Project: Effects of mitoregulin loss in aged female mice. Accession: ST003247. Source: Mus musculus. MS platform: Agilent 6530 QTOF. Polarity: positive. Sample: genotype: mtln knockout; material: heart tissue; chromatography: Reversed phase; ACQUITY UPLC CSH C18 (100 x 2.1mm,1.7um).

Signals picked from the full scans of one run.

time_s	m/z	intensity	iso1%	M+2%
247	303.128	2.0e3	-	-
248	486.446	2.4e4	-	-
248	384.786	3.2e3	-	-
248	527.478	2.8e3	-	-
249	326.304	4.5e3	-	-
249	210.173	3.3e3	-	-
249	823.537	3.1e3	-	-
249	525.496	2.0e3	-	-
249	687.444	1.7e3	-	-
249	208.169	2.3e4	-	-
249	198.184	2.1e4	16	-
249	777.654	2.1e4	48	13
249	193.158	2.1e4	-	-
249	209.158	1.9e4	-	-
249	266.171	1.5e4	15	-
249	386.326	1.4e4	26	-
249	175.147	1.4e4	-	-
249	362.302	1.4e4	-	-
249	191.142	1.3e4	24	-
249	222.180	1.3e4	10	-
249	173.131	1.1e4	15	-
249	181.158	1.1e4	21	-
249	163.147	9.2e3	-	-
249	220.167	8.2e3	-	-
249	445.394	7.9e3	29	-
249	340.320	6.3e3	-	-
249	294.168	5.2e3	-	-
249	234.203	5.0e3	-	-
249	109.101	4.7e3	-	-
249	642.370	3.5e3	-	-
249	295.174	3.4e3	-	-
249	642.864	3.2e3	-	-
249	149.131	2.7e3	-	-
249	617.910	2.5e3	-	-
249	433.387	2.5e3	-	-
249	628.473	2.3e3	-	-
249	776.648	2.1e3	-	-
249	121.101	1.9e3	-	-
249	170.152	1.8e3	-	-
249	123.115	1.7e3	-	-
249	341.317	1.7e3	-	-
250	489.636	1.2e4	86	-
250	249.170	7.2e3	-	-
250	417.368	4.4e3	26	-
250	350.306	3.4e3	-	-
250	157.049	3.2e3	-	-
250	107.084	3.0e3	-	-
250	719.631	2.9e3	49	-
250	1466.889	2.9e3	83	70
250	242.176	2.8e3	-	-
250	269.175	2.8e3	-	-
250	423.291	2.2e3	-	-
250	147.115	2.2e3	-	-
250	369.330	2.1e3	-	-
250	135.117	2.1e3	-	-
250	287.188	1.8e3	-	-
250	626.066	1.8e3	-	-
251	399.310	2.3e4	28	-
251	377.262	1.9e4	27	-
251	421.195	9.2e3	29	-
251	584.451	5.5e3	46	-
251	500.430	3.8e3	48	-
251	335.312	3.2e3	-	-
251	214.180	3.2e3	-	-
251	363.255	3.0e3	-	-
251	806.610	3.0e3	51	-
251	711.449	1.9e3	-	-
251	237.151	1.8e3	-	-
251	627.464	2.1e3	-	-
252	630.069	4.7e3	127	-
252	944.595	2.7e3	112	-
252	635.485	1.9e3	-	-
252	620.405	1.8e3	-	-
252	649.437	1.8e3	-	-
253	938.580	2.0e3	-	-
254	531.274	1.4e4	37	-
254	328.321	1.1e4	22	-
254	618.386	4.6e3	45	-
254	533.328	2.1e3	-	-
254	434.276	2.0e3	-	-
254	466.411	1.7e3	-	-
254	334.310	1.2e4	-	-
254	632.388	3.3e3	42	-
254	695.557	2.4e3	59	-
254	961.114	2.3e3	64	-
254	798.583	1.8e3	-	-
255	410.399	2.1e4	28	-
255	456.403	3.8e3	31	-
255	460.275	2.9e3	-	-
255	348.284	1.9e3	-	-
255	395.246	1.8e3	-	-
255	632.710	1.7e3	-	-
256	640.408	5.9e3	99	-
256	552.403	3.8e3	31	-
256	239.222	2.7e3	-	-
256	480.561	2.3e3	89	-
256	682.769	2.2e3	-	-
256	632.045	1.8e3	-	-
256	437.267	5.9e3	-	-
256	416.338	4.6e3	-	-
